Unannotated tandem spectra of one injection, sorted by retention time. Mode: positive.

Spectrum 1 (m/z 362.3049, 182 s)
mz	RA
345.2993	608
327.2888	1000
283.2640	40
271.2632	47
253.2523	184
235.2395	24
137.1313	21
123.1166	20
109.1044	26
95.0866	23
71.0886	29
57.0748	23

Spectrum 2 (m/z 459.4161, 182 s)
mz	RA
442.2852	264
414.3407	85
399.3046	251
399.2349	670
339.2055	386
279.2190	280
184.0677	227
88.1136	461
74.0991	1000
59.0631	225

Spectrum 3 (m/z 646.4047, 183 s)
mz	RA
646.4057	1000
629.3471	16
628.3862	156
604.3546	48
526.2454	30
505.3866	538
482.2536	43
395.3151	65
392.2834	26
341.3074	89
302.2977	11
239.1315	25
237.1151	20
165.0900	21
163.0754	13

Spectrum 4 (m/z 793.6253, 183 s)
mz	RA
793.6259	393
776.6022	46
776.4626	53
775.4954	46
775.4514	53
758.4734	53
750.4285	68
734.4373	22
733.4773	30
733.4440	30
689.5081	118
689.4734	35
652.4481	42
610.4036	27
408.3094	1000
406.2900	113
391.2808	38
362.3004	133
266.1867	22
266.1715	109
250.2037	22
250.1770	281
244.1866	39
221.1747	268
220.1675	52
184.0702	106
149.0223	32

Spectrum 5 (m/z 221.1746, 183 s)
mz	RA
221.1750	377
203.1062	602
193.1507	117
143.0644	404
143.0531	657
143.0188	202
101.0091	509
100.9736	509
82.9979	1000

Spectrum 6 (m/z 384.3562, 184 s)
mz	RA
367.3637	61
367.3164	38
349.3449	30
349.2526	30
324.2284	1000
323.2370	39
323.2198	85
310.2111	70
288.9271	41
255.1225	107
165.0990	26
163.1056	41
121.0642	22
102.1346	28
102.1262	34
100.1130	38
88.1117	82
73.0291	20
59.0629	84

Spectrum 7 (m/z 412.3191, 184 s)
mz	RA
412.3173	844
395.3838	83
395.3002	130
395.2770	69
395.2267	47
377.3480	35
352.3085	792
351.3219	50
351.3011	45
339.3507	22
330.2424	81
325.2882	38
323.2350	48
275.2571	1000
107.0742	150
100.1134	369
89.0614	37
88.1129	59
83.0858	37

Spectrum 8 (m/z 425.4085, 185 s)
mz	RA
408.3364	104
384.2514	87
367.3041	26
367.2812	117
365.2783	93
365.2472	68
365.0921	25
343.1932	66
326.3181	24
326.2966	32
324.2286	1000
323.2253	287
307.2450	47
240.1529	31
239.1433	54
150.0213	22
149.0220	22
133.1057	31
100.1135	67

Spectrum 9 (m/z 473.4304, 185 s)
mz	RA
413.2719	479
413.2574	289
309.2087	98
184.0696	38
147.0840	34
88.1131	1000
59.0643	21

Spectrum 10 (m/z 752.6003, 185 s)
mz	RA
752.6062	395
735.4399	51
734.4515	162
734.4185	75
692.5159	74
692.4087	61
690.5126	116
689.5002	135
674.3959	60
632.4582	129
616.4650	46
615.4877	46
611.4762	69
583.4254	56
468.2191	187
408.3463	66
408.3089	1000
406.2929	61
391.3093	45
391.2827	657
367.2817	216
362.3008	109
279.1636	78
266.1694	143
250.1774	331
221.1768	231
184.0717	199
149.0244	102

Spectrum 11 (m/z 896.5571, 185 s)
mz	RA
896.5615	1000
893.6797	7
878.5401	125
860.5698	7
860.5480	21
850.5417	6
837.4644	6
836.5080	16
711.4954	100
709.4755	8
693.4907	31
563.3676	6
184.0738	69

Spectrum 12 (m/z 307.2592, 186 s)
mz	RA
289.2320	154
289.1720	308
272.1575	224
272.1207	280
271.2415	466
265.1653	627
265.1306	516
263.0219	441
251.0423	287
237.1862	698
224.1460	1000
223.1147	203
220.1791	470
187.1488	186
187.0255	929
181.0310	229
179.1621	242
177.1557	241
149.1307	221
127.0901	306
123.0847	251
109.0685	378
107.0729	328
102.1275	137
89.1130	331
88.1103	276
84.0844	592
83.0876	217

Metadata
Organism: Mus musculus
Material: retina
Genotype: db/db
Health: diabetic
Enos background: +/+
Title: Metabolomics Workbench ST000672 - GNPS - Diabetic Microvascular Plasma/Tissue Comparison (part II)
